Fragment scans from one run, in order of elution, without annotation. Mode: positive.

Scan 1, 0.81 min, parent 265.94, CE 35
strong (>30%): 249.04

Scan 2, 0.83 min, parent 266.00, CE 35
strong (>30%): 249.09

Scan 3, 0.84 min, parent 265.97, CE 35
strong (>30%): 249.01

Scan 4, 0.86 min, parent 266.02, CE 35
strong (>30%): 249.05

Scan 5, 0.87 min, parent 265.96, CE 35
strong (>30%): 249.04

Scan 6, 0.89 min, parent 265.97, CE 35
strong (>30%): 249.08

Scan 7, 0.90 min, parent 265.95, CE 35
strong (>30%): 249.06

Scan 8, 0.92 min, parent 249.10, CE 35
strong (>30%): 173.02 114.94
medium (5-30%): 117.09 174.99 100.95 230.90 174.12
weak (<5%): 116.26 133.08 209.08

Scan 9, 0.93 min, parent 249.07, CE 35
strong (>30%): 172.98 114.97
medium (5-30%): 117.09 101.00 175.00 231.08
weak (<5%): 174.32 133.12 209.02

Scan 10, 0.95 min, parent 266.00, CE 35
strong (>30%): 249.01

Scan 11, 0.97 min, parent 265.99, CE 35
strong (>30%): 249.09

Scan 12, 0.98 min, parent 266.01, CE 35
strong (>30%): 249.02

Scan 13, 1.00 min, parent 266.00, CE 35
strong (>30%): 249.08

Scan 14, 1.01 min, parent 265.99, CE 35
strong (>30%): 249.07

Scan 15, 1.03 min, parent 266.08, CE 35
strong (>30%): 249.08

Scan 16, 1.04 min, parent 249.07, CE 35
strong (>30%): 172.97 115.00
medium (5-30%): 117.05 175.04 101.01
weak (<5%): 173.95 231.06 116.05 230.30 208.98

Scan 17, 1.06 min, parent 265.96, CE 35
strong (>30%): 249.01

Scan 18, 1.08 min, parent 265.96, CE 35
strong (>30%): 249.09

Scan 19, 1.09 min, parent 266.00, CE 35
strong (>30%): 249.03

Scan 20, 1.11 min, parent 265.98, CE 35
strong (>30%): 249.00

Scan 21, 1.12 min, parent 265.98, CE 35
strong (>30%): 249.04

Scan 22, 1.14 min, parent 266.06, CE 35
strong (>30%): 249.04

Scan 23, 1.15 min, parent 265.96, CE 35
strong (>30%): 249.03

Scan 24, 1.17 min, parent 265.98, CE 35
strong (>30%): 249.04

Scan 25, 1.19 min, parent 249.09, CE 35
strong (>30%): 173.01
medium (5-30%): 115.09 117.03 174.92 101.10 231.05
weak (<5%): 114.48 174.01 116.26 191.06 132.82 208.87

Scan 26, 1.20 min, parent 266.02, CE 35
strong (>30%): 249.04

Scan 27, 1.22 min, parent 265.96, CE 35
strong (>30%): 249.06

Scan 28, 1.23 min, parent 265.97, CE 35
strong (>30%): 249.06

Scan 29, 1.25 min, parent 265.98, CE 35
strong (>30%): 249.02

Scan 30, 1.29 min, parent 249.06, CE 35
strong (>30%): 173.04 114.98
medium (5-30%): 116.99 175.05 101.07
weak (<5%): 230.92 174.29 132.96 191.11

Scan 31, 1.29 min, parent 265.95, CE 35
strong (>30%): 249.08

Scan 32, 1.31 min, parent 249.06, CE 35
strong (>30%): 173.00 114.98
medium (5-30%): 116.95 174.91 101.01
weak (<5%): 230.95 173.93 208.97 133.00 135.06

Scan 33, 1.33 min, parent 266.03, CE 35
strong (>30%): 249.16

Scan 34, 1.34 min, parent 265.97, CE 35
strong (>30%): 249.02

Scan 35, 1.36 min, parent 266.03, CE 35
strong (>30%): 249.09

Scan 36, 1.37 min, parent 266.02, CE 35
strong (>30%): 249.06

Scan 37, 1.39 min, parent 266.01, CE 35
strong (>30%): 249.05

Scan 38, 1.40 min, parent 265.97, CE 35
strong (>30%): 249.07

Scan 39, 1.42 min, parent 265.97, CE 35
strong (>30%): 249.05

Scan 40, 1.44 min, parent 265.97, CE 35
strong (>30%): 249.03

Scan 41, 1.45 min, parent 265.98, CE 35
strong (>30%): 249.06

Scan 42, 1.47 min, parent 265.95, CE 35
strong (>30%): 249.03

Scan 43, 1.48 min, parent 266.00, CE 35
strong (>30%): 249.08

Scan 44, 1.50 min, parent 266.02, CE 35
strong (>30%): 249.08

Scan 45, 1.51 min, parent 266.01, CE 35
strong (>30%): 249.04

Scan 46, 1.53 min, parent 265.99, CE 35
strong (>30%): 249.06

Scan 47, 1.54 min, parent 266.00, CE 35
strong (>30%): 249.04

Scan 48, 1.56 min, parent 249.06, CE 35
strong (>30%): 173.01 114.99
medium (5-30%): 117.12 100.90 175.03 230.99
weak (<5%): 174.30 133.03

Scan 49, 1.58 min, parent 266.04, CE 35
strong (>30%): 249.07

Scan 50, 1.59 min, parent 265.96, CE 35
strong (>30%): 249.09

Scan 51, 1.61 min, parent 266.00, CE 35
strong (>30%): 248.99

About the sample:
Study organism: Lotus japonicus
Instrument: LTQ-FT (Thermo Fisher Scientific)
Sample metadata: tissue: flower; organism: Lotus japonicus; ecotype: B-129
Data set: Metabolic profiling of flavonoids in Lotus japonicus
